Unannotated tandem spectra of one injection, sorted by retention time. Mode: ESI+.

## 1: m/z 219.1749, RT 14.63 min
105.1338(5)
118.9096(5)
121.0715(5)
135.1527(6)
137.1707(8)
144.9440(7)
147.1086(11)
156.9960(5)
159.0162(89)
160.0991(6)
161.0796(31)
163.1722(23)
173.1682(21)
178.1080(12)
191.1993(20)
201.1664(100)
203.2404(45)

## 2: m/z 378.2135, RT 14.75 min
95.1204(15)
97.0803(43)
99.0853(66)
101.1177(18)
109.0951(9)
113.0484(43)
115.1006(42)
123.0578(32)
137.0744(13)
139.0890(13)
141.1347(31)
142.0117(7)
157.1509(50)
159.1434(7)
195.2377(16)
196.2315(9)
220.2212(9)
221.2187(7)
247.2639(9)
248.2309(37)
266.1934(7)
289.0181(14)
290.2449(14)
301.2776(7)
304.2866(7)
317.0192(12)
318.2715(22)
320.3503(12)
321.7801(7)
327.2975(6)
332.2564(17)
343.2159(22)
359.3873(12)
360.3385(100)
361.1842(96)
370.0310(7)

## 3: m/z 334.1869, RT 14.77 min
85.1175(4)
97.0518(19)
99.1230(18)
101.0895(25)
109.0944(8)
111.1049(13)
113.0944(15)
115.0296(14)
121.1556(6)
123.0686(8)
125.1143(6)
129.1061(4)
131.1061(7)
139.1001(6)
149.0953(14)
151.1098(6)
157.1293(18)
167.1142(13)
169.1478(29)
171.1911(22)
173.1234(5)
187.0648(5)
204.1971(8)
215.1108(22)
222.8344(4)
225.2102(6)
243.1830(8)
257.1554(6)
259.0626(5)
271.1143(10)
274.1458(17)
276.1789(11)
288.1873(7)
299.2379(12)
316.2029(51)
317.1642(100)

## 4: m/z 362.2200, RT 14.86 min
97.1285(7)
99.0546(19)
101.1191(10)
113.0926(12)
115.1074(7)
123.1218(9)
133.1530(4)
157.2059(15)
215.1349(5)
232.2084(8)
243.2313(6)
285.3184(5)
287.2028(5)
299.2834(7)
302.3087(8)
317.2953(6)
326.3938(5)
327.2478(8)
345.2554(100)

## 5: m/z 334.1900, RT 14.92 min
97.0544(33)
99.1295(24)
101.0428(22)
109.0807(12)
111.1449(13)
113.0346(17)
115.1329(22)
122.9798(7)
130.8632(5)
139.1652(13)
141.0965(9)
149.1207(20)
151.1766(4)
153.0102(5)
155.1891(7)
157.0298(22)
167.1518(11)
169.0889(22)
171.1806(21)
187.1801(6)
197.0833(4)
204.2499(6)
215.2483(25)
225.1758(6)
229.1693(4)
257.1812(5)
271.3207(4)
274.1622(22)
283.2033(6)
288.1841(5)
298.2022(5)
299.1980(16)
316.1405(45)
317.1210(100)

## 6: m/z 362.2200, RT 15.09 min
97.0916(20)
99.0628(16)
101.0763(9)
111.1378(5)
113.0810(17)
115.1198(7)
121.1588(5)
123.1569(8)
132.1743(7)
141.1572(6)
151.0769(5)
153.1513(4)
157.1163(13)
171.2169(5)
232.1509(4)
285.1756(4)
302.2070(8)
317.2971(4)
327.2197(10)
334.3500(5)
344.2272(37)
345.1497(100)

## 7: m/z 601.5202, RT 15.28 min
133.0283(1)
135.0580(2)
137.0493(1)
147.0877(1)
149.0900(2)
151.1288(1)
161.0734(1)
163.1070(2)
165.1893(1)
175.1975(1)
177.2157(1)
189.1784(1)
191.2270(1)
235.0941(1)
245.1873(2)
247.2171(2)
249.2393(1)
263.2261(8)
265.1701(11)
283.2043(1)
301.3132(1)
311.3313(1)
319.2344(11)
321.2496(3)
339.2961(1)
471.3275(1)
509.5174(1)
527.4440(4)
541.2893(1)
545.5214(2)
583.3392(3)
584.3994(2)
601.5139(100)

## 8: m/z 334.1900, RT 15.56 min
97.1285(16)
99.0042(16)
101.0950(28)
109.0998(9)
111.1507(6)
113.0283(10)
115.1030(17)
123.1628(10)
127.0856(7)
131.0965(8)
141.1622(7)
149.1076(9)
155.1201(5)
156.9985(23)
159.1966(4)
167.0532(16)
169.1096(15)
171.0476(21)
202.2533(6)
215.1277(19)
225.2287(5)
243.2350(5)
270.2109(4)
271.1626(4)
274.2048(12)
288.3372(5)
289.0854(5)
290.1617(8)
299.1511(18)
306.2227(5)
316.1355(53)
317.1151(100)

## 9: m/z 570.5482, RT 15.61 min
135.1535(7)
149.1477(5)
225.2144(44)
254.2984(20)
272.3197(100)
328.3878(17)
496.6967(13)
552.6660(5)
553.4805(23)

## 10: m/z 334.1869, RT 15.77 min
81.0978(4)
99.0137(18)
101.1246(28)
109.1472(14)
111.0545(15)
113.1208(11)
115.1060(16)
123.1618(9)
127.0552(6)
131.1478(6)
138.1713(5)
141.0751(9)
149.1124(10)
155.0838(8)
157.1096(12)
167.0628(12)
169.0751(19)
171.0799(25)
187.1308(5)
202.2216(6)
203.2041(11)
204.2191(9)
215.1851(30)
243.0929(9)
257.1435(9)
267.0799(11)
271.2789(5)
273.0186(4)
274.1204(12)
276.1296(5)
288.2329(5)
299.1976(17)
306.0125(5)
316.1218(59)
317.1038(100)
325.9075(4)

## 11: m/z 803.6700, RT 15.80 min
184.0753(100)
413.2709(5)
785.7563(26)

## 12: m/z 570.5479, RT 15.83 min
121.1241(8)
123.1594(8)
135.1181(17)
149.1795(10)
207.1371(8)
225.2300(100)
254.3019(36)
271.3274(14)
328.3759(32)
514.3321(45)
553.4726(27)

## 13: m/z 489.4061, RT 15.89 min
317.1356(6)
377.0903(6)
401.0898(5)
429.4373(4)
431.3651(100)
447.4561(10)
471.2667(23)
472.2832(11)
480.9646(13)

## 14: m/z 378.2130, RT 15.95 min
85.1195(6)
95.0580(10)
97.1343(33)
99.0651(40)
111.0618(22)
113.1187(27)
115.0942(28)
123.0726(20)
125.1435(11)
137.1377(10)
141.1626(26)
142.0603(11)
157.0661(54)
159.1448(9)
171.1740(9)
177.1399(7)
195.2137(16)
203.0292(8)
220.2360(8)
248.1539(26)
250.2076(7)
289.2769(6)
290.2835(11)
301.2282(7)
316.3204(7)
317.3289(8)
318.2210(25)
320.3075(12)
332.2369(8)
336.3189(8)
343.2713(17)
349.3832(11)
350.2496(6)
358.9936(20)
360.2726(93)
361.2594(100)

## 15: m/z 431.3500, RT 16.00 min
151.0686(6)
163.0963(7)
164.2091(5)
165.1088(53)
166.1048(31)
167.0974(100)
175.0890(5)
177.0983(5)
181.0885(7)
191.1232(8)
193.1523(7)
203.0896(5)
205.1622(13)
206.1270(8)
207.1117(28)
209.1936(5)
217.1875(4)
219.1537(6)
220.1887(4)
221.1138(11)
235.1290(8)
291.2895(6)
311.3061(10)
312.3032(5)
319.2489(5)
385.3180(5)
395.3770(4)
402.3687(14)
403.3847(32)
412.3775(12)
413.3821(71)

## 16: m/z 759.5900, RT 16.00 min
110.9133(5)
115.0843(5)
123.0420(10)
126.9990(6)
133.0858(7)
149.0454(8)
181.0851(7)
184.0740(100)
185.0783(9)
195.1001(8)
211.0907(6)
237.1115(7)
273.8755(6)
281.0513(13)
299.0636(8)
300.0687(10)
310.9692(6)
436.1468(6)
574.3143(5)
585.6683(5)
700.4678(11)
710.4052(6)
724.9349(5)

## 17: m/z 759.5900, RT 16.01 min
184.0401(26)
281.0195(45)
281.9139(19)
283.1003(13)
299.0517(12)
343.1239(11)
355.1719(12)
429.0693(21)
430.1101(28)
503.0782(38)
504.0140(55)
505.2177(16)
511.1196(17)
515.2737(11)
557.2987(12)
569.1815(15)
571.2197(16)
572.5697(14)
573.4254(15)
574.6231(26)
575.3137(13)
587.5593(13)
629.2294(36)
635.5170(12)
671.4081(14)
685.3607(11)
697.6392(20)
699.5076(53)
700.4694(71)
701.5610(41)
716.0242(12)
724.4460(17)
729.4213(33)
741.3785(100)
742.4025(44)
750.8353(12)

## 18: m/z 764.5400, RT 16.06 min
195.0036(100)
570.5490(27)
592.5308(12)
764.5441(13)

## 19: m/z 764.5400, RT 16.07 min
194.9595(100)
522.2410(6)
570.5831(78)
591.7308(6)
592.5590(97)
610.6078(8)
746.5729(4)

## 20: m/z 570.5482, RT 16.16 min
121.0896(4)
123.0796(5)
135.0783(9)
137.0895(5)
149.0917(5)
207.1975(4)
225.1906(45)
254.2681(16)
271.3289(9)
272.2818(100)
311.1784(9)
328.3345(16)
496.5854(12)
514.5357(6)
552.5126(10)
553.4133(51)

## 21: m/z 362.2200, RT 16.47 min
99.0758(22)
101.0417(7)
109.0868(5)
111.0640(10)
113.0606(17)
115.0731(8)
123.0437(8)
125.1575(6)
132.1409(9)
133.1368(5)
139.0246(4)
141.0855(7)
157.0336(11)
181.1659(8)
215.1538(6)
232.2322(6)
243.1631(6)
252.2888(4)
260.1686(5)
299.0816(6)
302.1812(11)
327.2253(11)
344.2652(25)
345.1485(100)

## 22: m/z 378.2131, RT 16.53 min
95.0401(20)
97.0356(25)
99.0600(56)
101.0827(25)
109.0674(10)
111.0623(17)
113.0651(19)
115.0570(34)
121.1642(8)
137.0858(7)
141.1361(22)
142.0170(9)
151.1191(7)
155.1365(10)
157.1503(39)
159.1937(13)
191.1034(8)
195.1063(10)
227.1677(10)
231.1513(15)
248.1964(29)
289.3332(8)
290.3386(10)
293.0667(7)
318.1817(30)
332.2619(10)
333.3521(7)
334.2210(8)
342.1995(7)
343.2623(14)
350.3493(10)
359.4458(33)
360.3196(100)
361.1798(96)
369.0505(10)
369.7746(9)

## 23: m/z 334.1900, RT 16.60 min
97.1116(23)
99.0561(20)
101.0696(50)
109.1207(13)
113.1115(33)
115.1283(11)
123.1632(9)
131.1200(9)
139.0927(7)
141.1613(12)
149.0819(19)
153.0878(5)
155.1887(8)
157.1079(31)
171.1987(18)
180.1064(5)
183.1357(6)
185.1167(5)
187.1885(6)
204.1883(12)
215.2282(46)
229.1538(6)
259.2527(5)
267.1254(14)
270.9588(13)
274.3198(12)
276.2206(6)
277.1911(5)
288.3036(6)
290.0755(8)
292.0941(5)
298.2766(5)
299.1709(22)
316.2420(77)
317.1665(100)
317.8189(8)

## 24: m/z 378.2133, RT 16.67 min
85.0426(10)
93.1191(7)
95.0719(27)
99.0895(64)
101.1318(28)
111.0513(19)
113.1158(31)
115.1089(38)
123.1651(26)
137.1599(11)
141.1429(47)
142.0538(10)
155.1333(22)
157.0243(39)
165.1149(10)
195.0334(15)
196.2459(9)
231.1406(8)
237.2217(8)
246.2093(8)
248.1935(33)
289.2871(14)
290.3474(7)
315.3347(9)
318.2372(39)
319.2619(16)
320.1792(12)
332.3132(8)
334.2881(16)
336.2016(18)
343.1902(29)
359.1963(10)
360.2852(100)
361.1925(92)
368.9229(14)
369.8133(9)

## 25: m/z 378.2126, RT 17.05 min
91.0955(5)
97.0489(30)
99.0585(49)
113.0884(33)
123.0910(19)
125.1488(9)
131.1545(4)
141.1407(27)
151.0824(5)
155.1151(7)
157.1235(47)
169.1129(6)
175.2264(4)
195.1668(11)
213.0067(8)
231.1580(8)
248.2401(24)
271.2734(5)
280.7319(5)
290.2187(17)
306.3123(5)
311.1228(5)
315.2758(6)
317.0909(5)
318.2516(18)
320.2805(5)
327.1639(13)
332.3899(5)
342.1826(19)
343.2218(27)
350.3708(6)
354.9184(5)
359.2744(13)
360.3333(100)
361.2832(86)
363.1150(5)

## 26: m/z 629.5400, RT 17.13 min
269.3079(6)
270.2390(6)
341.3538(80)
342.3069(100)
343.2772(28)

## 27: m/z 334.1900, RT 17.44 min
95.0698(8)
97.0919(25)
99.1123(12)
101.1388(24)
109.1055(9)
113.0779(24)
115.1042(19)
123.0935(18)
127.1105(4)
131.1260(6)
140.9651(6)
143.0287(5)
149.0938(13)
155.1173(10)
157.1297(21)
167.0851(13)
169.2049(28)
171.0949(26)
187.0387(10)
202.2069(6)
203.2052(9)
204.1505(11)
215.0638(55)
244.1709(5)
257.0491(9)
267.2027(5)
271.0331(9)
274.1636(10)
276.1755(10)
278.3086(7)
288.1979(7)
289.1763(12)
299.1296(14)
306.3433(5)
316.2031(52)
317.1991(100)

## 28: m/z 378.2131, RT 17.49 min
97.1083(25)
99.0244(48)
109.1315(13)
111.0518(16)
112.9646(21)
115.0649(29)
123.1157(22)
125.1192(9)
141.1244(30)
142.1245(11)
155.1998(10)
157.1517(35)
159.1791(12)
181.1843(6)
195.1896(10)
231.1296(8)
248.2354(23)
261.0786(6)
301.0391(12)
304.3123(8)
315.2320(6)
318.1740(24)
320.2793(9)
327.4056(6)
332.2614(9)
333.3069(9)
334.1665(7)
336.3491(6)
342.2845(10)
343.2975(26)
359.1871(19)
360.2878(100)
361.2654(78)
362.0769(6)
368.3358(13)
369.2011(11)

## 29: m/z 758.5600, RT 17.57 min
184.0428(100)
185.0240(21)
186.0336(5)

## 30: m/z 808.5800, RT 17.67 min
184.0593(100)
185.0443(14)
624.5181(7)
747.6296(14)
748.5637(69)
749.5732(18)

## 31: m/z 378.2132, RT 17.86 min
85.0737(7)
95.0563(10)
99.0317(44)
101.0271(22)
109.1442(12)
111.0854(19)
113.0593(27)
129.1274(5)
133.1282(7)
137.1640(12)
139.1769(6)
141.0854(21)
157.1933(43)
159.0526(6)
169.0948(6)
195.1522(11)
227.2183(6)
231.1987(11)
236.2970(5)
248.2058(31)
252.1002(8)
271.3030(6)
290.3320(8)
301.3099(5)
304.2292(7)
315.0817(7)
318.2157(23)
319.3243(11)
331.3389(8)
334.3513(8)
336.2624(10)
337.2052(5)
343.2959(33)
359.3412(20)
360.2963(100)
361.2185(92)

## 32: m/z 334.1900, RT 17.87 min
97.1139(18)
101.1294(28)
109.1441(8)
111.1405(9)
113.1205(21)
115.0924(25)
123.1100(11)
131.1707(6)
141.1609(5)
149.1445(11)
157.1536(15)
164.1941(5)
167.1184(11)
169.1665(26)
171.1852(15)
183.2261(5)
205.1033(5)
215.1520(27)
222.2772(5)
229.1331(5)
257.1844(9)
271.2280(6)
272.3301(5)
274.2239(16)
275.0866(7)
288.3611(6)
289.2543(8)
298.1855(8)
299.1099(23)
306.3066(4)
316.2243(56)
317.1580(100)

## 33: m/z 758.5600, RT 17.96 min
184.0092(100)
185.0372(20)
186.0287(6)

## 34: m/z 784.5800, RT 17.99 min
184.0999(100)
185.0575(23)
186.1117(6)

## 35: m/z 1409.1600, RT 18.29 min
703.7640(64)
704.7145(100)
705.6399(66)
706.5931(20)
718.7194(5)
886.7997(31)
887.8174(71)
888.7469(63)
889.6838(27)

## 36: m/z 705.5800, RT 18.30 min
184.0739(100)
185.0775(25)
186.0783(10)

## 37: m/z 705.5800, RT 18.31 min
184.0742(100)
185.0604(26)
186.0305(8)
686.6390(6)
687.5995(11)

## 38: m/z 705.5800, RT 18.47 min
184.0739(100)
185.0777(27)
186.0784(12)

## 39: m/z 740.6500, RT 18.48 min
184.0448(100)
185.0291(18)
710.8218(13)
721.7003(12)
722.7221(8)

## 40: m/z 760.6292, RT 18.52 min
146.9824(10)
184.0741(9)
577.5649(100)
578.5689(6)
701.5583(49)
760.6324(4)

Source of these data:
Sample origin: Homo sapiens
Acquired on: LTQ Velos ETD
Material: blood plasma
Method: LC-MS/MS lipidomics, positive mode
Title: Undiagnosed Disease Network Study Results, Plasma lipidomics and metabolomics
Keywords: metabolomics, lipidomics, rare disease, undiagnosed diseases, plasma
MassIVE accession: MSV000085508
